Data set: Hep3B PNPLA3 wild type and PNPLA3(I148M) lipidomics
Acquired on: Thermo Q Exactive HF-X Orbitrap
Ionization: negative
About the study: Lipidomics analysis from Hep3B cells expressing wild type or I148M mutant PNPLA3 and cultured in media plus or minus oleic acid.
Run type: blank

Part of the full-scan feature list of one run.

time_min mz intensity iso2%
24.63 823.624 3.9e4 -
24.64 748.619 9.0e4 -
24.64 469.426 4.0e4 -
24.66 688.958 4.4e4 -
24.67 485.420 1.3e5 -
24.67 541.485 1.2e5 -
24.67 227.092 4.9e4 -
24.69 812.586 5.2e4 -
24.69 570.518 4.2e4 -
24.70 742.923 4.1e4 -
24.70 499.418 3.8e4 -
24.72 742.633 6.5e4 -
24.72 429.357 3.8e4 -
24.73 813.598 1.0e6 -
24.73 248.945 4.8e4 -
24.75 267.010 9.7e4 -
24.75 778.638 7.0e4 -
24.75 297.059 4.3e4 -
24.77 214.506 7.4e4 -
24.77 629.444 6.1e4 -
24.80 539.505 5.3e4 -
24.82 793.629 2.9e5 -
24.82 1142.846 4.0e4 -
24.85 315.254 4.4e4 -
24.85 711.654 3.8e4 -
24.88 510.498 1.0e5 -
24.88 457.389 9.2e4 -
24.88 514.455 6.5e4 -
24.88 553.503 4.5e4 -
24.92 636.639 3.9e4 -
24.94 211.097 5.2e4 -
24.94 543.445 4.1e4 -
24.95 795.635 4.7e4 -
24.97 769.571 1.5e5 -
24.97 841.628 4.9e4 -
24.97 608.608 4.6e4 -
24.97 248.890 3.8e4 -
24.98 859.588 4.2e5 -
24.98 214.509 7.0e4 -
24.98 229.937 5.8e4 -
24.98 1079.860 5.2e4 -
24.98 815.563 4.9e4 -
24.98 622.623 4.2e4 -
25.00 231.931 9.6e5 -
25.00 299.919 2.7e5 -
25.01 232.930 1.4e5 -
25.01 1141.844 5.5e4 -
25.01 229.090 4.1e4 -
25.03 236.930 3.2e5 -
25.03 656.886 2.9e5 -
25.03 233.930 2.4e5 -
25.03 204.940 2.2e5 -
25.03 234.929 1.8e5 -
25.03 230.931 1.8e5 -
25.03 724.873 1.7e5 -
25.03 202.939 1.6e5 -
25.03 238.932 1.5e5 -
25.03 792.861 9.6e4 -
25.03 206.942 9.3e4 -
25.03 203.941 8.9e4 -
25.03 860.848 6.0e4 -
25.03 572.924 5.5e4 -
25.03 928.835 4.1e4 -
25.03 640.912 4.1e4 -
25.04 316.948 2.2e6 2
25.04 452.923 8.4e5 -
25.04 588.898 4.7e5 -
25.04 536.884 2.7e5 -
25.04 468.897 2.7e5 -
25.04 514.893 2.4e5 -
25.04 604.872 1.8e5 -
25.04 367.907 1.8e5 -
25.04 582.880 1.7e5 -
25.04 288.140 1.4e5 -
25.04 672.860 1.3e5 -
25.04 650.868 1.2e5 -
25.04 566.904 1.1e5 -
25.04 435.894 9.8e4 -
25.04 718.855 9.7e4 -
25.04 740.847 9.3e4 -
25.04 371.901 8.1e4 -
25.04 439.889 7.7e4 -
25.04 808.835 6.2e4 -
25.04 786.843 6.1e4 -
25.04 552.858 5.6e4 -
25.04 216.981 5.5e4 -
25.04 702.879 5.2e4 -
25.04 666.843 5.1e4 -
25.04 734.830 4.7e4 -
25.04 464.879 4.5e4 -
25.04 506.982 4.4e4 -
25.04 624.868 4.3e4 -
25.04 608.892 4.2e4 -
25.04 386.940 4.1e4 -
25.04 260.036 4.0e4 -
25.06 310.931 6.7e5 -
25.06 294.953 6.7e5 14
25.06 378.918 5.7e5 -
25.06 362.941 4.8e5 15
25.06 332.922 4.4e5 -
25.06 264.935 3.6e5 -
25.06 446.906 3.4e5 -
25.06 400.909 3.4e5 -
25.06 430.928 2.4e5 13
25.06 498.916 1.7e5 -
25.06 394.892 1.2e5 -
25.06 462.880 1.0e5 -
25.06 328.904 1.0e5 -
25.06 396.891 8.7e4 -
25.06 530.867 8.5e4 -
25.06 326.905 8.2e4 -
25.06 404.929 7.5e4 -
25.06 634.892 7.4e4 -
25.06 416.884 6.3e4 -
25.06 472.917 6.3e4 -
25.06 336.942 5.7e4 -
25.06 598.855 5.5e4 -
25.06 268.954 5.4e4 -
25.06 348.896 5.2e4 -
25.06 257.919 5.1e4 -
25.06 254.917 5.0e4 -
25.06 620.846 4.9e4 -
25.06 540.904 4.8e4 -
25.06 576.864 4.8e4 -
25.06 600.854 4.5e4 -
25.06 330.899 4.4e4 -
25.06 556.880 4.4e4 -
25.06 325.906 4.2e4 -
25.06 802.819 3.8e4 -
25.07 242.943 1.1e6 1
25.07 226.966 9.1e5 14
25.07 260.916 1.1e5 -
25.07 272.959 1.1e5 28
25.07 362.876 1.0e5 -
25.07 424.911 8.7e4 -
25.07 492.899 7.3e4 -
25.07 560.886 5.1e4 -
25.07 508.876 4.9e4 -
25.07 258.917 4.8e4 -
25.07 262.912 4.6e4 -
25.07 408.934 4.1e4 -
25.07 203.928 4.0e4 -
25.07 340.946 3.9e4 -
25.09 202.929 3.6e5 -
25.09 288.937 2.6e5 18
25.09 356.924 9.7e4 -
25.09 246.960 4.1e4 -
25.12 274.088 6.3e4 -
25.13 235.926 2.9e6 -
25.13 249.978 1.2e6 -
25.13 352.854 4.7e5 -
25.13 222.878 3.7e5 -
25.13 220.877 2.2e5 -
25.13 219.878 2.0e5 -
25.13 303.914 1.8e5 -
25.13 216.879 1.8e5 -
25.13 348.859 1.5e5 -
25.13 317.966 1.5e5 -
25.13 557.834 1.4e5 -
25.13 224.880 1.3e5 -
25.13 221.879 1.3e5 -
25.13 218.878 1.3e5 -
25.13 207.931 1.2e5 -
25.13 469.781 1.0e5 -
25.13 247.983 8.1e4 -
25.13 217.865 7.8e4 -
25.13 350.858 7.5e4 -
25.13 390.871 6.2e4 -
25.13 293.885 5.2e4 -
25.13 365.884 5.2e4 -
25.13 237.930 5.2e4 -
25.13 245.984 4.2e4 -
25.13 209.926 3.9e4 -
25.15 660.710 8.8e4 -
25.15 217.112 7.0e4 -
25.16 203.060 2.3e5 -
25.16 372.902 1.2e5 -
25.16 440.889 7.3e4 -
25.16 539.787 6.7e4 -
25.16 235.085 5.1e4 -
25.16 570.847 4.7e4 -
25.16 308.907 4.2e4 -
25.16 511.792 3.9e4 -
25.18 304.914 6.2e5 -
25.18 210.884 5.2e5 -
25.18 212.882 3.4e5 22
25.18 256.874 5.0e4 -
25.18 212.895 4.8e4 -
25.20 230.766 8.7e4 -
25.20 210.897 6.7e4 -
25.21 232.764 1.5e5 -
25.23 234.761 1.1e5 -
25.23 236.759 3.9e4 -
25.23 324.882 3.9e4 -
25.24 322.887 9.7e4 -
25.24 242.994 9.0e4 -
25.24 502.860 5.0e4 -
25.26 434.872 7.2e4 -
25.26 242.498 3.9e4 -
